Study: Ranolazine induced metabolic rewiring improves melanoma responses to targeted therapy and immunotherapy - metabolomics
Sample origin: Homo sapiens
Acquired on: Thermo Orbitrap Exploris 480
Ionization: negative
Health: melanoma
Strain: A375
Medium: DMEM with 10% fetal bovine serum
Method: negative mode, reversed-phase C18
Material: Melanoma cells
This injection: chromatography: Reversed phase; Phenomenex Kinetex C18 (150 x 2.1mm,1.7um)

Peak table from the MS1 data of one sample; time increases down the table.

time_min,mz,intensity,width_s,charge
2.66,152.002,1.3e5,10,-
2.66,285.244,1.1e5,2,-
2.66,299.150,5.3e4,3,-
2.66,87.009,4.2e5,33,-
2.66,88.004,3.6e5,17,-
2.66,199.007,2.3e5,7,-
2.66,389.324,2.2e5,11,-
2.66,72.993,1.5e5,13,-
2.66,674.484,1.4e5,5,-
2.66,99.926,1.4e5,5,-
2.66,135.971,1.1e5,6,-
2.66,415.262,1.1e5,1,-
2.66,896.574,1.0e5,2,-
2.66,439.307,9.3e4,2,-
2.66,538.387,8.8e4,5,-
2.66,968.557,8.5e4,5,-
2.66,369.259,7.4e4,17,-
2.66,277.184,7.0e4,10,-
2.66,291.200,6.3e4,3,-
2.66,786.508,5.7e4,2,-
2.67,265.148,6.5e5,9,1
2.67,154.966,1.7e5,12,-
2.67,68.996,1.4e5,14,-
2.67,241.996,9.0e4,2,-
2.67,697.482,6.4e4,6,-
2.67,327.164,5.8e4,3,-
2.67,134.866,5.2e4,2,-
2.67,180.034,5.3e5,7,-
2.67,776.553,3.8e5,3,1
2.67,216.854,3.0e5,10,-
2.67,671.466,1.9e5,4,1
2.67,678.552,1.8e5,4,-
2.67,156.945,1.6e5,6,-
2.67,279.127,1.0e5,6,-
2.67,137.987,9.3e4,11,-
2.67,512.290,9.0e4,6,-
2.67,217.854,8.4e4,6,-
2.67,160.937,7.6e4,5,-
2.68,221.390,5.4e5,3,2
2.68,769.502,3.4e5,3,-
2.68,645.450,2.9e5,3,1
2.68,221.640,2.7e5,3,-
2.68,704.569,2.5e5,3,1
2.68,98.729,2.4e5,2,-
2.68,196.029,2.3e5,6,-
2.68,731.487,2.0e5,1,-
2.68,138.971,1.9e5,29,-
2.68,699.497,1.8e5,3,-
2.68,823.550,1.7e5,1,-
2.68,967.553,1.7e5,5,-
2.68,680.478,1.6e5,4,-
2.68,221.386,1.6e5,2,-
2.68,895.570,1.6e5,6,-
2.68,393.296,1.5e5,4,-
2.68,134.865,9.5e4,13,-
2.68,772.512,8.0e4,3,-
2.68,279.164,7.1e4,2,-
2.68,217.072,6.5e4,4,-
2.68,580.363,5.7e4,6,-
2.68,227.401,5.3e5,2,-
2.68,106.041,2.4e5,2,-
2.68,392.284,1.9e5,10,-
2.68,248.080,1.4e5,7,2
2.68,100.934,8.3e4,7,-
2.68,762.538,6.6e4,5,-
2.68,82.954,5.7e4,8,-
2.69,248.973,1.5e5,22,-
2.69,743.523,1.3e5,5,-
2.69,256.997,1.1e5,6,-
2.69,133.992,1.0e5,2,-
2.69,80.917,1.0e5,6,-
2.69,126.965,9.5e4,5,-
2.69,582.379,8.2e4,3,-
2.69,454.274,8.1e4,5,-
2.69,848.666,6.6e4,6,-
2.69,351.231,7.1e5,2,-
2.69,886.507,4.1e5,4,-
2.69,795.519,2.8e5,4,1
2.69,122.976,1.6e5,11,-
2.69,137.941,1.2e5,5,-
2.69,259.013,8.7e4,9,-
2.69,131.990,8.2e4,3,-
2.69,700.500,8.0e4,4,-
2.69,85.949,6.0e4,2,-
2.69,135.945,2.6e5,7,-
2.69,585.362,1.1e5,2,-
2.70,353.228,2.5e5,2,-
2.70,439.283,1.5e5,1,-
2.70,200.986,1.2e5,5,-
2.70,103.004,1.2e5,5,-
2.70,309.174,8.7e4,4,-
2.70,125.900,7.6e4,4,-
2.70,757.503,7.5e4,5,-
2.70,309.205,1.2e5,3,-
2.70,352.234,1.1e5,2,-
2.70,671.565,1.1e5,2,-
2.70,822.536,1.0e5,2,-
2.71,673.482,3.2e5,6,-
2.71,874.553,2.6e5,6,-
2.71,293.179,1.7e5,6,-
2.71,463.328,1.2e5,2,-
2.71,761.535,1.1e5,6,-
2.71,143.108,8.4e4,9,-
2.71,96.960,6.4e4,2,-
2.71,585.510,6.2e4,2,-
2.71,112.955,5.8e4,3,-
2.71,713.496,5.3e4,2,-
2.71,165.019,1.9e5,18,-
2.71,323.190,1.1e5,2,-
2.71,149.995,8.2e4,9,-
2.71,339.210,8.1e4,2,-
2.71,897.550,6.8e4,1,-
2.71,393.286,6.2e4,3,-
2.72,633.528,1.1e5,3,-
2.72,201.958,7.0e4,1,-
2.72,369.259,6.9e4,7,-
2.72,99.009,5.9e4,7,-
2.72,655.456,5.7e4,3,-
2.72,873.550,4.3e5,8,-
2.72,101.397,1.2e5,3,-
2.72,634.532,7.7e4,2,-
2.72,126.905,7.3e4,3,-
2.72,391.289,6.7e4,4,-
2.73,101.286,2.2e5,3,-
2.73,485.271,1.5e5,6,-
2.73,97.328,9.2e4,2,-
2.73,397.332,6.5e4,2,-
2.73,539.326,5.3e4,6,-
2.73,241.072,9.2e4,6,-
2.73,78.986,8.2e4,5,-
2.73,487.268,7.2e4,3,-
2.73,369.267,5.0e4,3,-
2.74,79.943,1.4e5,4,-
2.74,327.233,6.7e4,3,-
2.74,507.191,6.3e4,1,-
2.74,659.372,5.7e4,3,-
2.74,799.550,1.4e5,2,1
2.74,659.544,1.3e5,2,1
2.74,365.225,8.7e4,1,-
2.74,102.957,6.6e4,8,-
2.74,832.514,5.8e4,4,-
2.74,819.412,5.7e4,2,-
2.74,396.278,6.8e4,8,-
2.74,465.323,5.7e4,2,-
2.74,441.278,5.5e4,2,-
2.74,118.918,5.0e4,2,-
2.75,695.478,1.0e5,3,-
2.75,367.269,8.0e4,6,-
2.75,229.108,6.1e4,5,-
2.75,113.024,5.3e4,3,-
2.75,571.326,5.1e4,4,-
2.75,683.417,1.1e5,6,-
2.75,351.203,7.4e4,5,-
2.75,361.278,5.7e4,8,-
2.75,136.863,5.1e4,3,-
2.75,330.292,5.0e4,2,-
2.75,185.155,4.9e4,4,-
2.77,155.002,2.9e5,9,-
2.77,213.077,5.1e4,4,-
2.77,583.513,3.1e5,3,1
2.77,297.244,2.7e5,2,1
2.77,101.024,1.7e5,24,-
2.77,377.300,1.6e5,2,-
2.77,369.301,1.0e5,2,-
2.77,536.405,6.0e4,3,-
2.77,185.118,5.2e4,9,-
2.77,242.221,5.2e4,1,-
2.78,583.495,1.4e5,2,1
2.78,95.728,1.2e5,5,-
2.78,457.317,9.8e4,2,-
2.78,277.184,6.9e4,4,-
2.78,243.160,6.6e4,2,-
2.78,95.840,5.9e4,6,-
2.78,96.960,5.2e4,1,-
2.78,119.035,5.1e4,5,-
2.78,140.986,8.0e4,5,-
2.78,381.260,6.2e4,5,-
2.78,84.009,9.6e4,9,-
2.78,689.496,5.5e4,5,-
2.78,115.076,5.3e4,8,-
2.79,429.213,6.6e5,1,1
2.79,360.267,5.5e4,1,-
2.79,450.297,5.2e4,2,-
2.79,142.020,8.8e4,9,-
2.79,161.046,7.0e4,9,-
2.79,273.134,6.3e4,5,-
2.79,146.966,5.9e4,6,-
2.80,313.238,6.8e4,4,-
2.80,822.649,5.3e4,6,-
2.80,131.036,3.6e5,1,-
2.80,65.015,3.3e5,1,-
2.80,277.051,1.3e5,5,-
2.80,613.559,1.1e5,6,1
2.80,171.067,9.6e4,1,-
2.80,446.170,6.8e4,2,-
2.80,525.201,6.6e4,8,-
2.80,95.025,6.3e4,3,-
2.80,69.009,5.9e4,2,-
2.81,136.892,7.3e5,5,-
2.81,403.306,4.9e5,8,1
2.81,677.550,3.9e5,12,-
2.81,395.275,3.6e5,8,-
2.81,609.528,3.1e5,1,1
2.81,441.263,3.1e5,8,-
2.81,135.895,2.7e5,5,-
2.81,275.054,2.6e5,7,-
2.81,329.288,2.3e5,8,-
2.81,411.348,1.8e5,3,-
2.81,679.547,1.5e5,4,-
2.81,143.991,1.3e5,6,-
2.81,97.328,1.3e5,6,-
2.81,132.900,1.2e5,6,-
2.81,585.529,1.0e5,5,-
2.81,419.151,1.0e5,5,-
2.81,839.564,9.2e4,2,-
2.81,469.283,9.0e4,6,-
2.81,194.906,8.6e4,2,-
2.81,813.548,8.2e4,8,-
2.81,387.293,6.5e4,6,-
2.81,201.958,6.5e4,5,-
2.81,92.838,6.4e4,3,-
2.81,159.030,6.2e4,3,-
2.81,137.892,7.4e4,8,-
2.81,538.387,6.8e4,7,-
2.81,240.077,5.2e4,4,-
2.82,241.108,5.2e4,2,-
2.82,127.001,4.4e5,3,-
2.82,451.291,9.4e4,10,-
2.82,337.205,6.7e4,2,-
2.82,119.947,6.2e4,5,-
2.83,571.513,5.0e5,2,1
2.83,242.221,4.2e5,2,-
2.83,415.307,2.9e5,2,1
2.83,323.220,9.6e4,2,-
2.83,118.970,5.6e4,8,-
2.83,241.214,5.4e4,1,-
2.83,654.462,5.4e4,7,-
2.83,391.262,2.5e5,2,-
2.83,401.291,1.3e5,2,-
2.83,399.252,9.0e4,8,-
2.83,590.338,8.6e4,5,-
2.83,231.087,7.4e4,7,-
2.83,513.355,6.8e4,8,-
2.83,303.233,1.8e5,3,-
2.83,85.030,8.8e4,2,-
2.83,457.226,6.5e4,4,-
2.83,271.228,6.3e4,2,-
2.83,115.051,5.7e4,8,-
2.83,171.048,5.1e4,3,-
2.84,587.339,5.4e5,5,1
2.84,444.246,1.8e5,2,-
2.84,569.329,1.4e5,5,-
2.84,864.561,1.2e5,1,-
2.84,417.156,1.0e5,6,-
2.84,821.647,7.4e4,13,-
2.84,571.326,7.3e4,2,-
2.84,465.307,2.7e5,8,1
2.84,611.384,2.3e5,6,1
2.84,285.083,1.1e5,2,-
2.84,98.507,1.0e5,3,-
2.84,145.051,1.0e5,2,-
2.84,355.264,7.1e4,2,-
2.84,187.098,7.0e4,8,-
2.84,243.124,5.8e4,2,-
2.85,720.497,7.2e5,3,1
2.85,771.518,6.0e5,4,-
2.85,728.524,4.8e5,4,1
2.85,775.549,4.8e5,2,-
2.85,365.231,4.0e5,3,-
2.85,736.529,3.7e5,4,1
2.85,194.049,3.4e5,6,-
2.85,556.305,2.8e5,3,-
2.85,712.493,1.6e5,4,-
2.85,245.103,1.6e5,8,-
2.85,672.498,1.5e5,4,-
2.85,762.543,1.4e5,4,-
2.85,157.051,1.3e5,2,-
2.85,187.061,1.3e5,2,-
2.85,93.819,1.1e5,2,-
2.85,716.516,1.1e5,3,-
2.85,752.524,1.1e5,2,-
2.85,82.946,9.9e4,5,-
2.85,243.087,8.3e4,2,-
2.85,91.811,8.2e4,2,-
2.85,85.171,8.1e4,4,-
2.85,173.082,7.5e4,3,-
2.85,171.066,6.5e4,2,-
2.85,97.323,7.2e5,4,-
2.85,227.401,7.1e5,1,-
2.85,613.541,6.8e5,3,1
2.85,557.479,6.1e5,2,1
2.85,585.510,5.7e5,4,1
2.85,738.508,5.6e5,2,1
2.85,762.508,5.4e5,2,1
2.85,407.266,5.3e5,4,-
2.85,688.492,5.1e5,4,1
2.85,803.662,4.7e5,2,1
2.85,774.546,4.1e5,2,-
2.85,788.523,3.6e5,4,1
2.85,785.670,3.5e5,4,-
2.85,641.573,3.1e5,2,-
2.85,617.482,3.0e5,2,1
2.85,609.510,2.9e5,1,1
2.85,702.507,2.6e5,3,-
2.85,845.618,2.5e5,2,1
2.85,91.312,2.3e5,2,-
2.85,698.513,2.3e5,2,1
2.85,611.329,2.2e5,3,-
2.85,583.494,2.0e5,2,-
2.85,373.279,1.9e5,3,-
2.85,329.249,1.9e5,2,-
2.85,284.268,1.8e5,3,-
2.85,80.280,1.8e5,2,-
2.85,367.228,1.7e5,3,-
2.85,736.493,1.7e5,2,-
2.85,97.574,1.6e5,3,-
2.85,760.531,1.6e5,2,-
2.85,551.362,1.4e5,5,-
2.85,471.333,1.3e5,1,-
2.85,776.524,1.2e5,4,-
2.85,487.401,1.2e5,4,-
2.85,83.170,1.1e5,4,-
2.85,509.261,1.1e5,2,-
2.85,349.276,1.0e5,2,-
2.86,627.521,3.7e5,2,-
2.86,449.258,3.1e5,4,1
2.86,73.395,2.0e5,1,-
2.86,97.322,1.6e5,4,-
2.86,786.508,1.0e5,2,-
2.86,269.212,8.1e4,4,-
2.86,73.283,5.1e5,2,-
2.86,427.200,3.7e5,2,-
2.86,655.534,2.6e5,2,-
2.86,168.034,1.3e5,9,-
2.86,687.578,1.3e5,3,-
2.86,242.176,9.3e4,3,-
2.87,372.276,7.1e5,4,-
2.87,715.512,5.1e5,4,-
2.87,768.546,3.3e5,4,-
2.87,433.332,2.9e5,2,-
2.87,701.503,2.2e5,2,-
2.87,786.672,1.4e5,4,1
2.87,763.609,2.3e5,2,-
2.87,669.604,1.0e5,3,-
2.87,203.087,9.9e4,2,-
2.87,378.284,1.5e5,3,-
2.87,535.403,1.5e5,7,-
2.88,215.051,7.8e4,2,-
2.88,75.009,1.4e5,17,-
2.88,152.002,1.0e5,2,-
2.88,221.082,9.6e4,3,-
2.88,323.220,8.5e4,3,-
2.89,389.237,3.6e5,4,-
2.89,635.526,3.2e5,1,-
2.89,91.312,2.0e5,2,-
2.89,673.481,1.6e5,2,-
2.89,597.368,9.4e4,4,-
2.89,125.900,9.1e4,1,-
2.89,271.228,7.4e4,4,-
2.89,325.275,6.7e4,2,-
2.89,281.249,6.6e4,2,-
2.89,131.990,5.3e4,2,-
2.89,899.566,5.6e5,3,1
2.89,588.342,3.5e5,5,-
2.89,465.307,3.0e5,1,-
2.89,444.245,2.9e5,1,-
2.89,739.512,2.6e5,1,-
2.89,702.597,2.3e5,4,-
2.89,215.093,2.0e5,2,-
2.89,812.544,1.8e5,1,-
2.89,594.375,1.8e5,2,-
2.89,157.087,1.7e5,5,-
2.89,114.020,1.4e5,2,-
2.89,461.203,1.4e5,2,-
2.89,579.357,1.3e5,1,-
2.89,313.165,1.1e5,4,-
2.89,725.521,1.0e5,2,-
2.89,257.103,9.9e4,5,-
2.89,309.174,9.9e4,4,-
2.89,469.283,9.5e4,3,-
2.89,98.507,8.7e4,3,-
2.89,808.513,8.5e4,2,-
2.89,645.450,8.2e4,4,-
2.89,585.360,8.0e4,1,-
2.90,731.437,8.5e4,5,-
2.90,736.492,7.7e4,2,-
2.90,287.114,6.2e4,5,-
2.91,87.009,3.3e5,11,-
2.91,115.004,6.3e4,2,-
2.91,327.254,1.6e5,2,-
2.91,166.994,1.6e5,9,-
2.91,98.619,1.5e5,1,-
2.91,129.019,1.0e5,7,-
2.91,135.971,9.3e4,10,-
2.91,424.274,6.6e4,21,-
2.92,571.326,1.2e5,2,-
2.92,137.987,1.2e5,8,-
2.92,598.514,1.1e5,2,-
2.92,485.348,8.9e4,2,-
2.92,172.958,8.5e4,4,-
